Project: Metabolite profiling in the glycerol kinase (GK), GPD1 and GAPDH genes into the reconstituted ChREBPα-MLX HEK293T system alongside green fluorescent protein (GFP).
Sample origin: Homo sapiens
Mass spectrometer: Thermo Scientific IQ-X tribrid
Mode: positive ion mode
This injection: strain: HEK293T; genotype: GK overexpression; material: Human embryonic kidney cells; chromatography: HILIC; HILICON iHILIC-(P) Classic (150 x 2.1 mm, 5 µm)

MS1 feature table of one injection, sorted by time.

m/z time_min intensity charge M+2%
206.095 5.61 2.0e5 - -
132.081 5.61 1.9e5 - -
157.076 5.61 1.8e5 - -
227.080 5.61 1.6e5 - -
219.077 5.61 1.4e5 - -
84.081 5.61 1.3e5 - -
409.188 5.61 1.2e5 - -
265.036 5.61 1.1e5 - -
409.173 5.61 7.5e4 - -
249.062 5.61 6.9e4 - -
118.065 5.61 6.8e4 - -
144.081 5.61 6.6e4 - -
162.055 5.61 6.0e4 - -
283.033 5.61 4.9e4 - -
336.178 5.61 4.5e4 - -
201.066 5.61 4.2e4 - -
191.082 5.61 4.1e4 - -
160.076 5.61 3.9e4 - -
257.114 5.61 3.6e4 - -
243.038 5.63 6.0e5 1 8
221.093 5.63 5.3e5 - -
267.109 5.63 4.1e5 1 -
245.077 5.63 2.3e5 - -
240.124 5.63 1.6e5 - -
413.143 5.63 1.4e5 - -
281.010 5.63 1.1e5 - -
275.172 5.63 1.1e5 - -
148.061 5.63 8.5e4 - -
112.040 5.63 7.9e4 - -
209.056 5.63 6.6e4 - -
237.088 5.63 6.1e4 - -
248.059 5.63 5.7e4 - -
318.301 5.63 4.7e4 - -
169.061 5.63 4.1e4 - -
189.067 5.63 3.5e4 - -
187.072 5.66 4.9e5 - -
163.072 5.66 1.7e5 - -
76.039 5.66 1.4e5 - -
188.063 5.66 1.0e5 - -
201.087 5.66 8.4e4 - -
273.091 5.66 5.7e4 - -
145.061 5.66 5.5e4 - -
331.097 5.66 5.2e4 - -
149.024 5.66 4.4e4 - -
251.070 5.66 3.6e4 - -
285.120 5.68 2.4e5 1 -
295.130 5.68 1.7e5 1 -
169.097 5.68 1.6e5 - -
212.086 5.68 7.0e4 - -
276.120 5.68 6.4e4 - -
273.049 5.68 5.7e4 - -
230.114 5.68 5.2e4 - -
103.050 5.68 4.7e4 - -
187.037 5.68 4.5e4 - -
345.178 5.68 4.4e4 - -
289.140 5.68 4.2e4 - -
156.102 5.68 3.6e4 - -
246.109 5.71 1.6e5 - -
212.091 5.71 1.4e5 - -
126.055 5.71 8.8e4 - -
332.074 5.71 4.9e4 - -
104.075 5.71 4.4e4 - -
227.114 5.71 4.3e4 - -
187.063 5.71 3.7e4 - -
252.090 5.71 3.7e4 - -
313.984 5.74 4.6e4 - -
153.041 5.74 4.4e4 - -
216.123 5.74 3.7e4 - -
160.061 5.76 8.8e4 - -
135.065 5.79 3.7e5 - -
139.050 5.79 3.1e5 - -
716.063 5.79 1.5e5 - -
133.061 5.79 1.1e5 - -
170.081 5.79 1.1e5 - -
172.153 5.79 9.6e4 - -
732.000 5.79 7.8e4 - -
352.054 5.79 7.1e4 - -
200.184 5.79 6.4e4 - -
872.077 5.79 5.4e4 - -
88.039 5.79 5.2e4 - -
199.970 5.79 4.7e4 - -
127.087 5.79 4.1e4 - -
230.047 5.79 3.9e4 - -
117.055 5.81 6.6e5 1 -
111.055 5.81 4.6e5 - -
129.102 5.81 3.3e5 - -
499.058 5.81 3.3e5 - -
196.097 5.81 2.4e5 - -
74.097 5.81 2.0e5 - -
707.077 5.81 1.9e5 - -
181.038 5.81 1.8e5 - -
215.139 5.81 1.7e5 - -
660.065 5.81 1.7e5 - -
448.052 5.81 1.6e5 - -
208.170 5.81 1.5e5 - -
662.062 5.81 1.5e5 - -
503.052 5.81 1.3e5 - -
550.064 5.81 1.2e5 - -
273.080 5.81 1.2e5 - -
336.054 5.81 1.1e5 - -
